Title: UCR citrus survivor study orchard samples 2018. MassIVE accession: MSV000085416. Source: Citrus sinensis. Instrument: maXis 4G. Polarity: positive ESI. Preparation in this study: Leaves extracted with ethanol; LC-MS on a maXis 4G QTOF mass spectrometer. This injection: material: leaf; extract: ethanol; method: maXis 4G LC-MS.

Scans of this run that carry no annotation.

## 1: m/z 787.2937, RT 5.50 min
# STRONG (above 30% of base peak)
355.1523
# MEDIUM (10-30%)
356.1556, 455.1286
# WEAK (below 10%)
173.0679, 222.0557, 233.0065, 297.1231, 347.1604, 358.1663, 397.0886, 425.0791, 426.0892, 456.1357, 457.1286, 530.1603, 542.1194, 549.2008, 552.2653, 603.1533, 678.2036, 693.2381, 710.5478, 785.4103

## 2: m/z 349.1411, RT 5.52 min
# STRONG (above 30% of base peak)
349.1439
# MEDIUM (10-30%)
161.0572, 162.0278
# WEAK (below 10%)
80.9475, 81.0685, 135.1141, 142.0796, 153.1284, 157.0991, 162.9780, 163.0368, 165.0527, 173.1371, 193.0495, 197.1143, 197.1502, 205.0426, 215.0326, 224.0630, 230.9891, 238.1859, 246.0809, 252.1376, 255.0894, 256.0921, 257.0693, 258.9174, 263.0476, 271.1234, 273.0542, 280.1505, 292.2261, 302.1668, 327.0378, 327.1004, 347.1989

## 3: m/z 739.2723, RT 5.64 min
# STRONG (above 30% of base peak)
367.1519, 395.1101
# MEDIUM (10-30%)
365.0625, 396.1134
# WEAK (below 10%)
215.0309, 366.0661, 368.1556, 380.0869, 397.1159

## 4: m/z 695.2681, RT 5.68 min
# STRONG (above 30% of base peak)
323.1464, 395.1106
# MEDIUM (10-30%)
324.1505, 365.0634, 396.1134
# WEAK (below 10%)
325.1535, 366.0674, 380.0861, 397.1148

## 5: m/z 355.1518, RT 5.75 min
# STRONG (above 30% of base peak)
355.1518
# MEDIUM (10-30%)
163.0405
# WEAK (below 10%)
83.0882, 84.0796, 93.0691, 107.0872, 136.1214, 137.1241, 147.0461, 152.1449, 185.0223, 193.1164, 194.1318, 194.1542, 196.0602, 229.0874, 230.0864, 231.0573, 247.0923, 259.2086, 271.0602, 284.0424, 303.0614, 318.7475, 321.0627, 327.0764, 329.0706, 331.0528, 331.0847, 336.2822, 340.1233, 343.0860, 344.0940, 349.0599, 350.0643, 353.1362

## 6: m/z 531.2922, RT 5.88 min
# STRONG (above 30% of base peak)
531.2938
# MEDIUM (10-30%)
367.2426
# WEAK (below 10%)
104.1065, 114.0368, 146.0341, 159.0478, 175.0367, 182.0865, 205.0861, 207.1772, 229.0925, 249.9426, 272.0664, 284.1573, 291.1068, 298.0247, 323.1519, 328.0214, 332.0454, 368.0919, 395.0017, 403.2912, 405.1214, 414.1519, 415.1990, 417.0822, 443.0737, 443.1232, 452.0865, 479.1732, 497.1011, 507.0748, 511.0786, 517.1102, 522.1899, 529.3019

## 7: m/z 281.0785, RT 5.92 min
# STRONG (above 30% of base peak)
273.0659, 281.0803
# MEDIUM (10-30%)
85.0269, 105.0814, 120.0471, 127.0743, 131.0007, 135.1203, 137.1303, 142.0741, 144.0866, 146.0109, 149.0123, 168.9833, 172.0883, 185.9937, 189.0123, 195.0706, 198.0934, 207.1698, 207.9688, 211.0300, 213.0499, 213.1009, 227.1295, 233.0347, 234.0299, 242.0285, 245.1514, 249.0574, 250.1426, 259.1457, 261.0618, 263.2012, 268.1010, 272.0847

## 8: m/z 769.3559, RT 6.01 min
# STRONG (above 30% of base peak)
437.1941
# MEDIUM (10-30%)
355.1509, 438.1963
# WEAK (below 10%)
356.1570, 439.2018

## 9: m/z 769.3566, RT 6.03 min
# STRONG (above 30% of base peak)
437.1940
# MEDIUM (10-30%)
355.1523, 438.1968
# WEAK (below 10%)
356.1554, 439.2014

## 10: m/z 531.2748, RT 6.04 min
# STRONG (above 30% of base peak)
119.0856
# MEDIUM (10-30%)
133.0650, 531.2767
# WEAK (below 10%)
111.0446, 116.0699, 120.0893, 135.0811, 263.1278, 307.1195, 397.2023, 411.1837

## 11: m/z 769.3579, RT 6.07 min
# STRONG (above 30% of base peak)
437.1937
# MEDIUM (10-30%)
355.1535, 438.1975
# WEAK (below 10%)
153.1283, 356.1583, 439.2008, 453.1713

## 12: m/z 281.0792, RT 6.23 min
# STRONG (above 30% of base peak)
281.0802
# MEDIUM (10-30%)
79.0608, 114.0834, 123.1140, 152.9882, 154.1213, 165.9784, 190.0203, 201.0585, 203.1806, 206.9734, 217.1296, 218.0285, 228.1288, 229.0915, 248.1066, 250.2551, 268.0686, 268.1096
# WEAK (below 10%)
109.1015, 136.9296, 150.0251, 163.1581, 182.0923, 193.1241, 204.1755, 218.1005, 227.0970, 236.2130, 244.1378, 245.1039, 279.2286

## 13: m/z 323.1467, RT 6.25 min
# STRONG (above 30% of base peak)
323.1464
# MEDIUM (10-30%)
281.0808
# WEAK (below 10%)
119.0501, 129.0702, 132.1003, 137.0565, 149.0582, 151.0931, 153.0689, 155.0809, 199.1779, 207.1364, 209.0860, 215.1832, 227.0679, 228.1355, 240.0805, 241.0508, 244.9950, 251.1449, 251.1953, 253.0981, 255.0221, 263.1936, 271.0893, 282.0811, 289.1925, 290.0835, 297.1087, 298.7392, 299.0911, 300.0309, 308.0874, 318.1595, 321.1422, 321.2030

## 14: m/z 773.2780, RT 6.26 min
# STRONG (above 30% of base peak)
773.2771
# MEDIUM (10-30%)
333.0604, 441.1175
# WEAK (below 10%)
95.0828, 153.1288, 263.0510, 292.0696, 293.0743, 294.0696, 305.0771, 311.0742, 334.0672, 353.1702, 354.1274, 389.0862, 398.1014, 411.0634, 426.0915, 427.1122, 442.1212, 445.2018, 473.1920, 517.1502, 541.1418, 543.1212, 558.1564, 559.1636, 560.1566, 577.1667, 621.1588, 681.2323, 703.2883, 704.3078, 711.2692, 729.2828, 771.2872

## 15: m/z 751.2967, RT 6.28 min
# STRONG (above 30% of base peak)
153.1295, 293.0671, 335.1278, 371.0771, 401.1222, 402.1249, 419.1336, 437.1944
# MEDIUM (10-30%)
135.1183, 163.0358, 165.0548, 250.0449, 271.0955, 299.0927, 311.0792, 336.1278, 337.1404, 389.0857, 420.1374, 495.1620, 519.1593, 537.1779, 538.1824, 563.1563
# WEAK (below 10%)
207.0332, 215.0941, 241.0736, 294.0667, 355.0810, 386.0962, 404.1116, 405.2054, 438.1927, 564.1585, 671.2855, 734.2971

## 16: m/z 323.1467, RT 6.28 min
# STRONG (above 30% of base peak)
323.1459
# MEDIUM (10-30%)
281.0784
# WEAK (below 10%)
81.0708, 96.0440, 123.0782, 143.0939, 145.1034, 163.0768, 163.1470, 164.1039, 178.0590, 179.0381, 189.0520, 195.0787, 197.1199, 200.1806, 205.0644, 239.0615, 241.0497, 244.0491, 251.2054, 265.0874, 265.1151, 283.0847, 284.0214, 284.1600, 293.1423, 297.1124, 299.0901, 304.2379, 305.0859, 307.0835, 314.0992, 321.1308, 321.1718, 321.1991

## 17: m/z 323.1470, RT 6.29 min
# STRONG (above 30% of base peak)
323.1453
# MEDIUM (10-30%)
281.0763
# WEAK (below 10%)
115.8390, 124.0840, 147.0433, 149.0988, 155.0835, 159.1216, 165.0648, 183.0880, 187.0365, 187.0950, 192.0427, 196.0479, 197.0952, 199.0741, 200.1712, 213.1141, 217.0564, 227.0966, 254.0782, 257.0511, 257.0717, 259.0219, 259.0980, 265.0957, 271.0917, 272.0884, 277.1123, 282.0794, 286.0734, 295.1322, 297.1142, 299.0835, 300.0894, 315.0574

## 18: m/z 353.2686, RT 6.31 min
# STRONG (above 30% of base peak)
243.2133, 261.2225, 353.2707
# MEDIUM (10-30%)
81.0690, 93.0710, 95.0850, 109.1017, 121.1009, 135.1179, 145.1012, 149.1333, 262.2248, 335.2596
# WEAK (below 10%)
79.0537, 83.0840, 85.0638, 97.1003, 105.0713, 107.0849, 119.0840, 123.1165, 131.0849, 133.1007, 137.1333, 147.1152, 159.1166, 163.1479, 165.1245, 173.1299, 175.1504, 177.1621, 187.1490, 191.1441, 203.0303, 233.2269, 336.2605

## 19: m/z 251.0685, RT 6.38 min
# STRONG (above 30% of base peak)
93.0700, 127.0740, 133.1010, 142.9846, 161.1334, 163.1142, 171.1222, 173.0998, 179.0295, 191.0696, 195.0638, 208.9086, 212.0997, 217.1978, 218.0777, 221.0780, 233.1195, 235.1324

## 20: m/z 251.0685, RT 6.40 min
# STRONG (above 30% of base peak)
251.0692
# MEDIUM (10-30%)
97.0643, 107.0728, 195.0617, 205.1904, 213.0658
# WEAK (below 10%)
119.0876, 123.1248, 131.0852, 135.1157, 153.0508, 177.0567, 186.9243, 195.1042, 196.0661, 219.1710, 233.2104, 235.1722, 247.1165

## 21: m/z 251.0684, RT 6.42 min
# STRONG (above 30% of base peak)
84.9616, 105.0684, 109.1029, 113.0575, 127.0772, 135.0639, 137.0994, 161.0941, 195.0659, 196.0775, 220.0189, 239.0048

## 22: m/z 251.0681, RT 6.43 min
# STRONG (above 30% of base peak)
195.0673, 251.0674
# MEDIUM (10-30%)
81.0714, 97.0987, 107.0453, 125.0958, 157.1098, 162.2034, 165.0558, 176.0754, 182.1071, 195.0347, 200.0375
# WEAK (below 10%)
175.1643, 229.0487

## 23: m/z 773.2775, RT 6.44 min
# STRONG (above 30% of base peak)
773.2767
# MEDIUM (10-30%)
441.1159
# WEAK (below 10%)
153.1281, 154.1328, 163.0407, 185.0215, 186.0264, 263.0508, 337.1451, 361.0939, 362.0941, 389.0875, 390.0877, 396.0348, 404.1153, 411.0671, 412.0724, 419.1416, 420.1335, 421.1368, 427.0952, 440.1066, 442.1182, 458.1201, 519.1655, 605.1298, 620.1472, 621.1584, 622.1593, 623.1589, 726.2168, 743.2319, 744.2349, 758.2530, 759.2665, 770.2828

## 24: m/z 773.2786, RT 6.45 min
# STRONG (above 30% of base peak)
773.2784
# MEDIUM (10-30%)
441.1165
# WEAK (below 10%)
135.1185, 136.1192, 153.1275, 165.0538, 185.0209, 237.0753, 263.0525, 337.1434, 338.1422, 389.0859, 390.0857, 397.0915, 411.0691, 412.0734, 419.1349, 420.1340, 426.0933, 427.0996, 440.1084, 442.1169, 458.1194, 459.1275, 519.1668, 591.1083, 620.1511, 621.1545, 622.1645, 743.2299, 744.2390, 758.2546, 770.2755, 770.7626, 771.2578, 771.2962

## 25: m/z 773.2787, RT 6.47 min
# STRONG (above 30% of base peak)
773.2795
# MEDIUM (10-30%)
441.1145
# WEAK (below 10%)
153.1281, 154.1302, 165.0544, 185.0213, 219.0381, 235.0565, 237.0694, 263.0573, 337.1411, 361.0540, 371.0746, 389.0990, 390.0908, 411.0690, 413.0815, 419.1334, 420.1362, 421.1376, 426.0926, 427.1013, 437.2021, 440.1089, 442.1251, 443.0997, 458.1119, 459.1235, 591.1121, 620.1494, 621.1588, 622.1562, 743.2379, 744.2485, 758.2485, 770.2717

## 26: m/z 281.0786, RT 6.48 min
# STRONG (above 30% of base peak)
281.0823
# MEDIUM (10-30%)
120.0061, 145.1006, 156.0444, 157.1028, 162.9471, 166.9411, 179.1437, 181.0934, 186.9898, 220.0277, 241.0739, 263.1637, 279.1648
# WEAK (below 10%)
131.0842, 153.1307, 163.1472, 214.0533, 220.9551, 279.1298

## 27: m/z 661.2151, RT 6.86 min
# STRONG (above 30% of base peak)
437.1916, 574.2092, 575.2036, 576.2103, 615.2008, 643.2096, 644.2057, 661.2128
# MEDIUM (10-30%)
332.2892, 333.2939, 400.1517, 401.1597, 414.1643, 428.1805, 429.1790, 455.1807, 457.1790, 473.1761, 483.1627, 512.1949, 513.2096, 527.1512, 530.2155, 539.1938, 557.2104, 559.1940, 570.1797, 601.2020, 616.2120, 617.2267, 618.2322, 619.2296, 633.2341, 643.4745, 645.2105, 646.2136

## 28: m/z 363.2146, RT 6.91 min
# STRONG (above 30% of base peak)
363.2151
# WEAK (below 10%)
104.0683, 107.0892, 121.0641, 143.0681, 162.0634, 183.0994, 190.9618, 193.0959, 196.0589, 199.1147, 205.1152, 206.1053, 209.1145, 210.1114, 215.0655, 222.0099, 229.0883, 241.0744, 242.8151, 251.0657, 255.2278, 267.0591, 276.1642, 296.1103, 298.9384, 301.1848, 308.1494, 321.2008, 326.1083, 327.2720, 333.0649, 341.1310, 344.2622, 355.1775, 361.2452

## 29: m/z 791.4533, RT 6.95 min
# STRONG (above 30% of base peak)
534.2953, 534.7963, 535.2980
# MEDIUM (10-30%)
135.1175, 153.1272, 277.1384, 419.1403, 535.7946, 536.7987
# WEAK (below 10%)
89.0556, 93.0702, 121.1014, 133.0879, 156.0343, 158.9962, 165.0557, 170.9975, 187.1449, 215.0265, 217.0349, 219.0171, 233.0318, 241.0724, 253.0722, 293.0601, 317.1743, 325.1674, 389.0864, 401.1324, 420.1336, 453.2778, 485.2411, 536.2962, 537.3096, 538.3069, 789.3829

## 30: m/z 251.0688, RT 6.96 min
# STRONG (above 30% of base peak)
195.0649, 251.0692
# MEDIUM (10-30%)
81.0711, 171.1195, 177.0540
# WEAK (below 10%)
83.0373, 87.0450, 93.0724, 95.0817, 105.0699, 122.1053, 133.0636, 133.1021, 145.0347, 161.1305, 163.0254, 163.0645, 172.0923, 187.1132, 202.9825, 206.9016, 206.9989, 207.1362, 215.8692, 216.8810, 233.1919, 240.0891, 249.1447

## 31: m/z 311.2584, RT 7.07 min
# STRONG (above 30% of base peak)
311.2604
# MEDIUM (10-30%)
83.0847
# WEAK (below 10%)
75.0456, 79.0943, 81.0723, 85.0664, 85.1030, 95.0895, 97.0671, 97.1019, 109.0973, 111.1175, 125.1285, 126.1348, 139.1517, 153.1236, 163.0697, 176.0025, 198.0651, 201.0614, 207.1130, 227.9712, 241.0177, 244.9530, 246.9770, 257.0817, 258.0253, 269.0942, 271.1092, 275.0771, 276.9854, 279.1148, 288.0921, 289.0907, 301.1384, 309.1285

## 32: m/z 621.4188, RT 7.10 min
# STRONG (above 30% of base peak)
621.4207
# WEAK (below 10%)
126.9689, 181.1005, 225.1227, 233.1546, 264.1452, 314.1314, 359.2162, 360.2157, 363.2073, 364.2235, 370.6508, 379.1909, 421.1864, 448.1886, 448.2184, 449.2049, 450.2056, 461.2837, 464.3965, 475.2149, 475.3154, 477.9878, 478.1903, 481.2225, 521.2256, 540.1966, 551.2281, 595.2530, 597.2612, 604.7580, 608.2274, 610.2729, 618.4067, 619.2893, 619.3771

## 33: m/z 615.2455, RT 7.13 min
# STRONG (above 30% of base peak)
536.2084, 537.2103, 613.2325, 615.2451
# MEDIUM (10-30%)
452.2240, 477.1874, 478.1963, 489.1902, 490.1986, 491.1966, 541.2505, 599.4339
# WEAK (below 10%)
154.0668, 219.0495, 221.0504, 260.1538, 281.9679, 282.1360, 337.1512, 384.1668, 393.2037, 406.2203, 421.2027, 423.2088, 424.2167, 435.2129, 449.1908, 453.2242, 463.2114, 464.3966, 477.2278, 483.2625, 492.1611, 522.2507, 595.2310, 613.1692

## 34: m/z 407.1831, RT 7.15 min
# STRONG (above 30% of base peak)
407.1847
# WEAK (below 10%)
107.0846, 133.0660, 143.0878, 145.1024, 149.0970, 156.0929, 157.1042, 159.0801, 159.1093, 160.0846, 161.1316, 167.1070, 169.0977, 179.0851, 182.1168, 187.1146, 193.0962, 197.1309, 205.0957, 225.1250, 229.0488, 236.1534, 251.1487, 253.1948, 264.1949, 275.1717, 283.1014, 300.1019, 324.1289, 367.1008, 373.2469, 390.0992, 391.1595, 391.2687, 405.1212

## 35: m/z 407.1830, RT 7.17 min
# STRONG (above 30% of base peak)
407.1837
# WEAK (below 10%)
107.0862, 117.0704, 119.0852, 130.1622, 138.0223, 157.1038, 161.0987, 167.1064, 171.1185, 173.1349, 179.0826, 183.1178, 195.1174, 205.0484, 212.1161, 229.0947, 233.1316, 234.0280, 235.1496, 250.1805, 274.1815, 281.0759, 289.1553, 317.0212, 329.1937, 373.2470, 375.0709, 375.1028, 376.0802, 384.1112, 391.2601, 393.3298, 405.1180, 405.1666, 405.3057

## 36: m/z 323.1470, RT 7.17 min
# STRONG (above 30% of base peak)
323.1466
# MEDIUM (10-30%)
281.0818
# WEAK (below 10%)
84.9607, 109.1033, 131.0828, 145.0652, 149.0613, 151.1099, 155.0858, 172.0292, 183.0774, 185.0638, 190.0556, 195.0432, 199.0373, 203.0345, 210.0760, 211.0790, 213.0904, 217.0518, 227.0667, 229.0829, 239.0677, 253.0859, 255.0617, 265.2108, 271.1010, 282.0802, 282.1019, 290.0847, 292.0123, 299.0891, 300.0868, 301.0735, 321.1381, 321.1682

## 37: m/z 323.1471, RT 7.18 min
# STRONG (above 30% of base peak)
323.1467
# MEDIUM (10-30%)
281.0798
# WEAK (below 10%)
85.1141, 121.0673, 123.1096, 138.0629, 145.0201, 147.0482, 151.0972, 157.0991, 175.1533, 178.9281, 185.0612, 189.0445, 193.1254, 195.0676, 198.0638, 201.0569, 215.0704, 220.1028, 229.0874, 241.0455, 245.1111, 246.9303, 248.1060, 250.8654, 253.0785, 256.1665, 259.0862, 282.0598, 282.0820, 297.1071, 299.0919, 303.1723, 305.2671, 321.2028

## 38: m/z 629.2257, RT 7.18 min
# STRONG (above 30% of base peak)
165.0505, 305.2160, 541.2113, 542.2120, 569.1848, 569.2195, 629.2250
# MEDIUM (10-30%)
81.0691, 119.0933, 144.0595, 177.0362, 196.1100, 219.0956, 224.0845, 228.0855, 231.0284, 301.0919, 341.1359, 348.8595, 353.2961, 389.6745, 393.1096, 395.9763, 425.1511, 441.1905, 467.1934, 481.1512, 486.1762, 512.2748, 513.2641, 525.1744, 577.0936, 597.1949, 609.1823, 626.3084, 627.3325

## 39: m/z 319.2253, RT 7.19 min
# STRONG (above 30% of base peak)
107.0872, 259.0956, 269.1368, 319.2253
# MEDIUM (10-30%)
84.9594, 86.0660, 109.1482, 119.0839, 133.0866, 135.0786, 145.1028, 147.0816, 161.0933, 163.0432, 165.0504, 169.0577, 184.0502, 187.0479, 195.0303, 197.0673, 203.1137, 207.0926, 213.0563, 214.0534, 229.0325, 242.1458, 247.1994, 257.0125, 259.0571, 270.1450, 273.0045, 279.0995, 299.0711, 301.2029, 309.1394, 314.0814

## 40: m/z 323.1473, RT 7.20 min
# STRONG (above 30% of base peak)
323.1489
# MEDIUM (10-30%)
151.0995, 281.0793
# WEAK (below 10%)
109.1059, 141.0298, 145.0536, 146.1051, 152.0666, 154.0232, 154.0808, 180.0603, 181.0754, 199.8538, 211.0724, 217.0501, 219.1711, 221.0397, 228.0440, 241.0477, 255.0735, 258.0688, 259.0928, 271.0618, 271.1006, 275.2013, 276.2000, 280.8338, 282.0501, 282.0753, 283.7442, 290.0790, 299.0934, 305.2754, 308.0831, 321.1725, 321.2512
